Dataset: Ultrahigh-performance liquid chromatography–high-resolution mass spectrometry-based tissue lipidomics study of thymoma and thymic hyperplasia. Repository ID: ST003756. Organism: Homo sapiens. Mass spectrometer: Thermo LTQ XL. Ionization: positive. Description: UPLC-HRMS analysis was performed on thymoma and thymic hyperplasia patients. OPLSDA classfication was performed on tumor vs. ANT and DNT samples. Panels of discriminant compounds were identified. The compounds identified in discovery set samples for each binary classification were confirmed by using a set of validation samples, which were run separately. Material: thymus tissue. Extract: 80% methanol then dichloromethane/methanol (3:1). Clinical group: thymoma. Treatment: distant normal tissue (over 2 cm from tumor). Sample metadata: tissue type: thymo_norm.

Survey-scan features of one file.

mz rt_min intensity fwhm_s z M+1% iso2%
734.489 8.92 1.1e4 10 1 48 -
760.328 8.92 4.3e3 8 - - -
186.854 8.92 4.0e3 15 - - -
792.550 8.94 5.1e4 14 1 47 12
760.535 8.94 1.9e4 7 - - -
768.549 8.95 1.7e4 13 1 37 -
730.538 8.95 8.6e3 18 1 43 -
198.716 8.95 6.9e3 12 - - -
799.540 8.95 5.6e3 14 - - -
916.543 8.95 5.5e3 15 - - -
760.362 8.95 5.1e3 8 2 61 -
851.624 8.95 4.8e3 25 - - -
890.652 8.95 4.4e3 9 - - -
682.485 8.97 3.7e3 19 - - -
198.718 8.97 3.6e3 9 - - -
760.612 8.98 6.8e4 16 1 47 -
760.512 8.98 2.9e4 14 1 35 12
760.501 8.98 1.9e4 16 1 55 18
760.477 8.98 1.7e4 15 - - -
196.827 8.98 1.5e4 3 - - -
876.549 8.98 9.2e3 12 1 57 -
794.838 8.98 6.6e3 21 - - -
760.889 8.98 5.9e3 13 - - -
760.313 8.98 5.8e3 12 - - -
944.536 8.98 4.9e3 12 - - -
732.631 8.98 4.8e3 6 - - -
795.569 8.98 3.7e3 16 - - -
118.122 8.98 3.7e3 30 - - -
761.654 9.00 1.3e4 13 - - -
763.027 9.00 5.3e3 12 - - -
761.450 9.00 5.2e3 9 - - -
796.583 9.00 5.1e3 13 - - -
760.272 9.00 4.8e3 6 - - -
848.562 9.00 4.2e3 9 - - -
760.179 9.00 4.2e3 6 - - -
760.984 9.00 4.0e3 7 - - -
760.295 9.00 3.8e3 10 - - -
782.564 9.02 7.2e4 14 1 41 9
190.148 9.02 1.6e4 16 - - -
196.824 9.02 1.4e4 13 - - -
771.572 9.02 9.2e3 11 2 83 -
273.493 9.02 9.2e3 21 - - -
761.439 9.02 6.4e3 8 - - -
760.866 9.02 5.5e3 6 - - -
190.274 9.02 4.2e3 12 - - -
761.751 9.02 3.7e3 9 - - -
920.577 9.02 3.6e3 9 - - -
761.780 9.02 3.6e3 9 - - -
798.537 9.03 9.0e3 12 - - -
198.709 9.03 8.3e3 20 - - -
761.484 9.03 7.6e3 12 - - -
760.878 9.03 5.5e3 13 - - -
810.492 9.03 5.3e3 12 - - -
811.535 9.03 4.8e3 7 - - -
760.281 9.03 4.6e3 13 - - -
760.342 9.03 4.6e3 9 2 111 -
760.252 9.03 4.5e3 9 2 146 -
432.236 9.03 3.9e3 33 - - -
760.621 9.05 5.9e4 17 1 29 15
760.631 9.05 3.9e4 14 1 37 23
760.660 9.05 2.6e4 12 1 32 -
564.533 9.05 1.5e4 14 - - -
760.728 9.05 1.2e4 12 1 41 -
760.462 9.05 1.2e4 12 1 60 -
760.435 9.05 1.2e4 9 3 83 -
810.682 9.05 7.6e3 9 1 40 -
760.405 9.05 7.3e3 11 3 76 -
761.684 9.05 5.9e3 8 - - -
810.518 9.05 5.7e3 15 - - -
760.905 9.05 4.8e3 10 2 112 -
761.389 9.05 4.5e3 10 3 114 -
810.696 9.05 4.3e3 7 - - -
663.451 9.05 4.0e3 21 - - -
844.534 9.05 3.9e3 13 - - -
760.963 9.05 3.8e3 6 3 103 -
760.518 9.06 2.0e4 13 1 70 -
832.579 9.06 1.4e4 17 - - -
760.825 9.06 7.5e3 12 - - -
706.573 9.06 7.4e3 13 1 56 -
190.399 9.06 7.1e3 17 - - -
760.334 9.06 6.9e3 11 2 74 -
760.551 9.08 6.1e4 14 1 45 11
760.919 9.08 4.7e3 9 2 92 -
202.903 9.08 3.6e3 10 - - -
565.536 9.10 6.2e3 13 - - -
202.652 9.10 5.4e3 14 - - -
811.655 9.10 4.6e3 17 - - -
794.569 9.10 3.9e3 15 - - -
198.712 9.11 8.2e3 15 - - -
848.554 9.11 5.9e3 11 - - -
926.566 9.11 3.9e3 14 - - -
783.633 9.13 1.4e4 17 1 55 -
283.741 9.13 1.2e4 32 - - -
634.560 9.13 5.9e3 11 - - -
609.590 9.13 5.5e3 15 - - -
634.514 9.13 4.9e3 14 - - -
261.065 9.13 4.4e3 27 - - -
786.550 9.13 4.2e3 11 - - -
797.083 9.13 4.2e3 15 - - -
965.908 9.13 3.6e3 10 - - -
